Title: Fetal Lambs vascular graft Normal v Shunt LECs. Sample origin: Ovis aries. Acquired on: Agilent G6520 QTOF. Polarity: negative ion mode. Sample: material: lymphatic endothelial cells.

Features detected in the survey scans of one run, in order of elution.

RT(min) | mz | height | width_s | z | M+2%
5.16 | 341.109 | 1.6e3 | 57 | - | -
5.16 | 194.937 | 1.5e3 | 43 | - | -
5.16 | 414.818 | 1.2e3 | 10 | - | -
5.16 | 180.994 | 1.1e3 | 17 | - | -
5.18 | 302.219 | 1.9e3 | 11 | - | -
5.18 | 249.149 | 1.3e3 | 14 | - | -
5.18 | 445.198 | 1.1e3 | 11 | - | -
5.18 | 183.004 | 1.0e3 | 6 | - | -
5.21 | 277.190 | 1.3e3 | 8 | - | -
5.21 | 235.179 | 1.0e3 | 34 | - | -
5.21 | 172.830 | 9.5e2 | 30 | - | -
5.23 | 445.187 | 1.1e3 | 24 | - | -
5.23 | 339.199 | 1.1e3 | 37 | - | -
5.23 | 194.934 | 1.0e3 | 7 | - | -
5.25 | 969.004 | 1.1e3 | 52 | - | -
5.25 | 438.855 | 1.0e3 | 17 | - | -
5.25 | 194.987 | 9.7e2 | 32 | - | -
5.25 | 250.020 | 8.8e2 | 10 | - | -
5.26 | 325.190 | 1.5e3 | 6 | - | -
5.26 | 1040.037 | 1.4e3 | 181 | - | -
5.26 | 807.991 | 1.1e3 | 155 | - | -
5.26 | 278.943 | 1.1e3 | 52 | - | -
5.28 | 201.112 | 1.6e3 | 34 | - | -
5.28 | 177.042 | 1.0e3 | 13 | - | -
5.28 | 171.102 | 1.0e3 | 6 | - | -
5.28 | 422.844 | 9.6e2 | 16 | - | -
5.30 | 254.900 | 1.7e3 | 54 | - | -
5.30 | 276.944 | 1.1e3 | 8 | - | -
5.30 | 182.998 | 9.9e2 | 7 | - | -
5.30 | 406.868 | 9.4e2 | 11 | - | -
5.31 | 311.187 | 2.1e3 | 13 | - | -
5.31 | 187.008 | 1.7e3 | 19 | - | -
5.31 | 958.969 | 1.5e3 | 33 | - | -
5.31 | 498.874 | 9.0e2 | 19 | - | -
5.33 | 130.992 | 1.5e3 | 137 | - | -
5.35 | 194.882 | 1.7e3 | 9 | - | -
5.35 | 136.872 | 1.1e3 | 93 | - | -
5.35 | 994.038 | 9.9e2 | 12 | - | -
5.36 | 121.034 | 1.2e3 | 8 | - | -
5.36 | 200.175 | 1.1e3 | 17 | - | -
